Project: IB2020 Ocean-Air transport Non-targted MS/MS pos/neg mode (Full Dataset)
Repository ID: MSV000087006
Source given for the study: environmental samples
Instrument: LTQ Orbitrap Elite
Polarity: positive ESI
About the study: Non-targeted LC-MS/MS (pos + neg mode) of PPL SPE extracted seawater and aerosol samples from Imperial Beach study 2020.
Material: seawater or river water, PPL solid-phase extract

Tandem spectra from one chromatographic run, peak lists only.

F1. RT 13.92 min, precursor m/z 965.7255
1) 965.721,1.00
2) 901.183,0.01
3) 484.765,0.01
4) 133.167,0.01
5) 210.830,0.01
6) 182.835,0.01
7) 236.978,0.01
8) 661.407,0.01
9) 116.941,0.01
10) 958.640,0.01
11) 182.850,0.01
12) 936.883,0.01
13) 392.471,0.01
14) 152.049,0.01
15) 552.084,0.01
16) 147.988,0.01
17) 208.076,0.01
18) 129.161,0.01
19) 97.982,0.01
20) 223.788,0.01
21) 334.175,0.01
22) 148.032,0.01

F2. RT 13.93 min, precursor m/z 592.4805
1) 334.240,1.00
2) 592.478,0.56
3) 352.250,0.54
4) 124.006,0.14
5) 556.437,0.08
6) 349.253,0.06
7) 574.447,0.05
8) 350.255,0.04
9) 320.224,0.04
10) 109.101,0.04
11) 95.085,0.03
12) 81.070,0.03
13) 123.117,0.03
14) 240.233,0.03
15) 252.270,0.02
16) 338.237,0.02
17) 115.865,0.02
18) 83.086,0.02
19) 177.214,0.02
20) 531.690,0.01
21) 362.080,0.01
22) 118.929,0.01
23) 53.914,0.01
24) 278.178,0.01

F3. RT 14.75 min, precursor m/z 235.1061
1) 235.105,1.00
2) 151.038,0.51
3) 111.053,0.20
4) 217.120,0.05
5) 175.074,0.05
6) 175.111,0.05
7) 189.091,0.04
8) 207.052,0.04
9) 179.106,0.04
10) 189.126,0.03
11) 161.096,0.03
12) 151.075,0.03
13) 179.069,0.03
14) 193.121,0.03
15) 207.100,0.03
16) 217.085,0.02
17) 193.085,0.02
18) 203.107,0.02
19) 161.132,0.02
20) 161.059,0.02
21) 207.138,0.02
22) 147.116,0.02
23) 175.148,0.02
24) 121.100,0.02
25) 203.071,0.02
26) 211.927,0.02
27) 165.090,0.02
28) 200.955,0.02

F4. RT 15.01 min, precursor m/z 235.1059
1) 235.106,1.00
2) 151.038,0.49
3) 111.053,0.17
4) 217.120,0.06
5) 175.075,0.06
6) 217.085,0.06
7) 175.111,0.05
8) 161.096,0.04
9) 179.107,0.04
10) 207.054,0.03
11) 189.127,0.03
12) 207.101,0.03
13) 147.117,0.03
14) 193.085,0.03
15) 161.132,0.02
16) 189.091,0.02
17) 207.138,0.02
18) 161.060,0.02
19) 193.121,0.02
20) 177.091,0.02
21) 151.075,0.02
22) 203.070,0.02
23) 199.112,0.02
24) 163.075,0.02
25) 179.070,0.02
26) 143.085,0.02
27) 119.085,0.02
28) 202.146,0.01

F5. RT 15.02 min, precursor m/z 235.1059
1) 235.105,1.00
2) 151.038,0.49
3) 111.053,0.17
4) 217.121,0.05
5) 179.106,0.04
6) 175.074,0.04
7) 217.085,0.04
8) 189.127,0.03
9) 175.111,0.03
10) 161.096,0.03
11) 189.091,0.03
12) 207.101,0.02
13) 161.132,0.02
14) 175.148,0.02
15) 151.075,0.02
16) 203.106,0.02
17) 133.100,0.02
18) 147.080,0.02
19) 179.070,0.02
20) 193.122,0.02
21) 207.137,0.02
22) 147.116,0.01
23) 161.059,0.01
24) 193.085,0.01
25) 203.070,0.01
26) 119.085,0.01
27) 217.158,0.01
28) 109.064,0.01

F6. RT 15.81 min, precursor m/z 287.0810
1) 177.067,1.00
2) 287.079,0.32
3) 269.155,0.09
4) 241.123,0.08
5) 241.159,0.08
6) 259.171,0.07
7) 227.106,0.07
8) 269.117,0.06
9) 227.142,0.05
10) 111.020,0.05
11) 121.065,0.05
12) 227.178,0.05
13) 55.042,0.05
14) 213.092,0.04
15) 188.059,0.04
16) 187.882,0.04
17) 79.096,0.04
18) 191.235,0.04
19) 117.899,0.04
20) 171.115,0.04
21) 81.895,0.04
22) 116.065,0.04
23) 267.012,0.04
24) 55.929,0.03
